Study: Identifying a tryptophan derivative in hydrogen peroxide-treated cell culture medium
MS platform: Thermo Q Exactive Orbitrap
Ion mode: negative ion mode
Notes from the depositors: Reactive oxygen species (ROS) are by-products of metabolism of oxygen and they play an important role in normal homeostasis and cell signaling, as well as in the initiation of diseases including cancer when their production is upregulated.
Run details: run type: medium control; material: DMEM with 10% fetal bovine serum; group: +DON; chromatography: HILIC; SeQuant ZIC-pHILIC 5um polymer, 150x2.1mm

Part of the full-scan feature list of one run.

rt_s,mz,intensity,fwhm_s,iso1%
8,330.9999,9.1e5,6,-
8,134.0461,7.9e5,6,-
8,231.0058,7.1e5,6,-
8,255.2328,6.5e5,8,19
8,102.0549,6.1e5,8,-
8,161.0445,5.9e5,6,-
8,80.9641,5.5e5,8,-
8,179.0553,4.9e5,8,-
8,130.0862,4.1e5,8,-
8,199.1697,4.0e5,8,14
8,128.0342,3.6e5,13,-
8,88.0393,3.4e5,8,-
8,96.9687,3.4e5,6,-
8,180.9886,3.2e5,4,-
8,283.2643,2.7e5,14,17
9,91.0389,1.9e6,6,-
9,73.0283,1.9e6,12,-
9,87.0440,1.1e6,12,-
9,215.0093,6.6e5,8,-
9,219.1749,6.6e5,19,15
16,93.0002,4.5e5,17,-
20,172.9571,2.6e5,29,-
37,132.0556,4.4e6,180,-
37,145.0509,3.5e6,180,-
37,120.0556,1.7e6,151,-
37,148.0506,1.7e6,151,-
37,157.0510,1.4e6,118,-
37,105.0447,1.1e6,180,-
37,134.0349,1.0e6,180,6
37,175.0617,8.7e5,180,-
37,162.0663,8.0e5,121,8
37,108.0191,7.2e5,136,-
37,90.0087,6.3e5,117,5
37,146.0713,6.0e5,180,-
37,82.0287,5.1e5,12,-
37,161.0460,4.2e5,118,-
37,160.0507,3.4e5,179,-
46,106.0600,3.5e5,9,-
48,184.0621,3.8e5,118,-
49,106.0199,3.9e5,8,-
53,82.0287,4.3e5,9,-
54,174.0777,3.5e5,140,-
56,110.0348,1.5e6,175,-
56,68.0130,6.5e5,139,-
56,173.0461,2.8e5,119,8
56,151.0615,2.5e5,138,-
61,109.0395,4.5e6,180,5
61,91.0290,2.6e6,179,-
61,107.0431,2.2e6,177,-
61,163.0616,2.2e6,179,6
61,92.0243,2.1e6,138,-
61,82.0399,2.0e6,138,-
61,121.0508,1.7e6,149,-
61,136.0505,1.7e6,138,-
61,159.0667,1.4e6,151,-
61,150.0663,1.3e6,180,7
61,130.0400,1.3e6,118,6
61,118.0400,1.2e6,149,-
61,122.0349,1.2e6,149,-
61,123.0553,1.1e6,179,-
61,147.0666,1.1e6,151,-
61,124.0505,1.1e6,180,5
61,138.0662,8.6e5,139,6
61,81.0447,8.2e5,137,-
61,177.0774,8.0e5,179,8
61,149.0459,7.8e5,180,-
61,172.0620,7.1e5,179,-
61,173.0824,6.9e5,149,10
61,111.0552,6.9e5,138,-
61,189.0774,6.8e5,151,-
61,198.0778,6.4e5,180,-
61,95.0240,5.9e5,119,-
61,144.0557,5.6e5,151,-
61,82.0287,5.2e5,24,-
61,202.0728,5.1e5,125,-
61,107.0240,5.1e5,42,-
61,97.0396,4.6e5,138,-
61,161.0823,4.5e5,118,-
61,106.0594,4.2e5,16,11
61,165.0773,4.2e5,141,-
61,187.0618,4.1e5,117,-
61,121.0396,4.0e5,123,-
61,160.0619,3.8e5,117,-
61,84.0192,3.6e5,46,-
61,185.0825,3.2e5,149,-
61,148.0618,3.2e5,125,-
61,183.0668,2.9e5,117,-
61,146.0543,2.5e5,117,-
61,146.0350,2.4e5,149,-
62,133.0509,2.2e6,179,-
62,171.0667,1.5e6,151,-
62,119.0604,3.3e5,129,-
65,203.0932,2.6e5,119,-
66,106.0399,4.2e7,177,-
66,107.0352,1.6e7,177,4
66,190.0727,5.7e5,179,-
66,213.0889,5.5e5,117,-
66,133.0590,2.9e5,121,-
68,96.0556,4.5e5,179,-
69,83.0239,4.7e6,141,-
